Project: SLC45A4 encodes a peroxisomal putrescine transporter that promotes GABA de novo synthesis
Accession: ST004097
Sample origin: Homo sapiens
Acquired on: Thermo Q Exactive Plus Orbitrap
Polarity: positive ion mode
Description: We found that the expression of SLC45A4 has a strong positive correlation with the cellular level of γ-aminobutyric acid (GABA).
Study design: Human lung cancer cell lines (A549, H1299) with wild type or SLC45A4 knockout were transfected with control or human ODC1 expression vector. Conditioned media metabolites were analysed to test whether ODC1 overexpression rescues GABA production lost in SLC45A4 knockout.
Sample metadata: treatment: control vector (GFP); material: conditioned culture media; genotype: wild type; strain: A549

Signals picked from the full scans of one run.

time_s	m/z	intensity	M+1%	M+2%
215	614.939	9.7e4	-	-
215	535.883	6.6e4	-	-
215	576.910	6.2e4	-	-
215	214.988	5.1e4	-	-
216	231.084	1.1e5	-	-
220	619.882	2.0e5	-	-
220	595.935	2.0e5	-	-
220	588.959	1.6e5	-	-
220	214.988	1.6e5	-	-
220	550.915	7.9e4	-	-
220	612.941	7.7e4	-	-
220	256.014	5.2e4	-	-
222	103.055	1.2e5	-	-
223	138.055	8.3e4	-	-
223	232.154	3.9e4	-	-
224	118.065	8.9e4	-	-
225	183.113	4.0e4	-	-
226	301.056	4.9e4	-	-
226	275.110	4.5e4	-	-
230	203.995	5.0e4	-	-
230	175.001	1.9e5	-	-
230	366.139	4.1e4	-	-
231	157.974	1.2e5	-	-
231	222.005	1.5e5	-	-
232	183.062	4.5e4	-	-
232	139.988	1.6e5	-	-
232	199.039	8.3e4	-	-
233	181.015	5.0e4	-	-
233	141.983	5.7e4	-	-
234	202.994	1.6e5	-	-
234	202.001	5.9e4	-	-
234	240.028	5.5e4	-	-
234	200.034	9.2e4	-	-
234	239.978	5.2e4	-	-
234	159.970	4.7e4	-	-
234	258.030	4.6e4	-	-
234	184.046	4.4e4	-	-
234	140.068	4.4e4	-	-
235	176.997	7.4e4	-	-
235	204.994	5.4e4	-	-
236	200.005	1.9e5	-	-
236	180.978	6.1e4	-	-
236	184.057	4.2e4	-	-
237	220.044	3.9e4	-	-
238	598.914	4.1e4	-	-
238	176.066	3.9e4	-	-
239	538.881	1.2e5	-	-
239	358.162	4.5e4	-	-
239	115.062	1.3e5	-	-
239	94.066	4.0e4	-	-
240	176.139	2.1e5	-	-
240	302.196	4.7e4	-	-
240	158.097	4.1e4	-	-
240	133.099	6.5e4	-	-
240	721.506	4.0e4	-	-
241	401.207	1.2e5	-	-
241	378.129	5.7e4	-	-
241	335.181	5.4e4	-	-
243	132.054	5.3e4	-	-
243	242.100	5.9e4	-	-
244	363.118	6.4e4	-	-
244	89.048	9.4e4	-	-
244	448.265	3.9e4	-	-
245	583.896	2.0e5	-	-
245	600.923	2.0e5	24	-
245	576.910	1.8e5	-	-
245	564.890	1.8e5	-	-
245	588.959	1.5e5	-	-
245	523.862	1.3e5	-	-
245	595.935	1.2e5	-	-
245	214.988	9.4e4	-	-
245	612.942	7.0e4	-	-
245	526.874	6.4e4	-	-
245	538.896	5.1e4	-	-
245	492.317	1.6e5	25	-
245	354.264	4.4e4	-	-
245	120.104	4.1e4	-	-
246	407.283	3.9e4	-	-
247	121.125	7.0e4	-	-
248	474.249	3.9e4	-	-
249	250.165	4.1e4	-	-
250	406.280	1.6e5	-	-
251	523.862	1.5e5	-	-
251	535.883	1.3e5	-	-
251	588.959	7.3e4	-	-
251	121.040	5.0e4	-	-
251	595.912	4.1e4	-	-
251	415.278	4.1e4	-	-
251	284.295	3.8e4	-	-
251	564.890	1.5e5	-	-
251	576.910	9.2e4	-	-
251	538.895	8.8e4	-	-
251	569.880	7.4e4	-	-
251	612.943	5.2e4	-	-
251	95.024	3.9e4	-	-
252	224.149	4.8e4	-	-
252	322.213	4.4e4	-	-
252	304.285	4.0e4	-	-
252	338.108	1.1e5	-	-
253	222.113	4.5e4	-	-
253	392.264	1.2e5	-	-
253	200.201	4.7e4	-	-
253	253.191	4.7e4	-	-
253	191.091	4.2e4	-	-
253	115.095	4.1e4	-	-
254	200.237	4.3e4	-	-
255	99.056	6.8e4	-	-
255	393.266	5.6e4	-	-
255	100.051	5.3e4	-	-
255	317.209	6.3e4	-	-
255	183.113	4.1e4	-	-
255	446.260	4.0e4	-	-
255	394.301	4.0e4	-	-
255	240.131	3.8e4	-	-
255	172.058	9.8e4	-	-
255	119.086	4.8e4	-	-
256	148.114	1.3e5	-	-
256	192.123	5.7e4	-	-
256	437.290	4.7e4	-	-
256	128.954	9.3e4	-	-
256	262.113	6.1e4	-	-
256	300.113	4.9e4	-	-
256	301.056	4.0e4	-	-
257	586.906	8.7e4	-	-
257	213.160	4.7e4	-	-
259	157.083	5.1e4	-	-
259	114.103	2.1e5	-	-
259	353.117	1.6e5	-	-
259	526.874	1.1e5	-	-
259	543.901	8.8e4	-	-
259	402.233	6.6e4	-	-
260	385.210	9.1e4	-	-
260	198.149	4.5e4	-	-
260	230.175	4.0e4	-	-
260	252.181	3.9e4	-	-
260	289.293	3.9e4	-	-
260	496.304	5.2e4	-	-
261	239.089	1.1e5	-	-
261	182.139	4.9e4	-	-
261	157.170	5.4e4	-	-
261	90.092	1.3e5	-	-
262	101.071	2.0e5	-	-
262	197.968	5.4e4	-	-
263	265.177	7.6e4	-	-
263	282.118	4.1e4	-	-
263	569.937	1.5e5	-	-
263	572.934	1.5e5	-	-
263	614.938	1.3e5	-	-
263	586.907	1.1e5	-	-
264	207.124	4.6e4	-	-
264	214.253	4.1e4	-	-
264	538.897	1.1e5	-	-
264	512.859	4.2e4	-	-
264	583.896	2.1e5	-	-
264	526.874	2.0e5	-	-
264	600.922	2.0e5	-	-
264	578.905	2.0e5	-	-
264	552.910	1.8e5	-	-
264	523.862	1.5e5	-	-
264	597.912	1.5e5	-	-
264	564.890	1.4e5	-	-
264	543.901	1.3e5	-	-
264	247.227	4.7e4	-	-
264	156.102	4.6e4	-	-
264	267.172	4.1e4	-	-
265	158.190	4.6e4	-	-
265	168.138	4.0e4	-	-
265	221.139	9.6e4	-	-
265	180.095	4.0e4	-	-
265	114.067	4.0e4	-	-
265	437.290	3.8e4	-	-
265	393.297	1.4e5	25	-
265	230.079	1.4e5	-	-
265	358.207	1.2e5	-	-
265	399.178	1.2e5	-	-
265	363.117	6.6e4	-	-
265	474.249	6.1e4	-	-
265	358.162	4.2e4	-	-
265	345.231	3.9e4	-	-
266	177.038	7.1e4	-	-
266	101.060	6.9e4	-	-
266	192.138	5.8e4	-	-
266	266.160	4.1e4	-	-
266	415.278	4.0e4	-	-
266	106.087	1.6e5	-	-
266	156.088	1.2e5	-	-
266	115.076	5.7e4	-	-
266	441.297	4.9e4	-	-
266	174.149	4.2e4	-	-
266	120.102	4.1e4	-	-
266	111.067	8.2e4	-	-
266	150.179	7.5e4	-	-
266	205.033	6.4e4	-	-
266	176.066	5.8e4	-	-
266	446.217	4.6e4	-	-
266	155.076	4.2e4	-	-
266	145.097	4.1e4	-	-
267	129.139	1.2e5	-	-
267	163.983	4.9e4	-	-
268	147.169	1.4e5	-	-
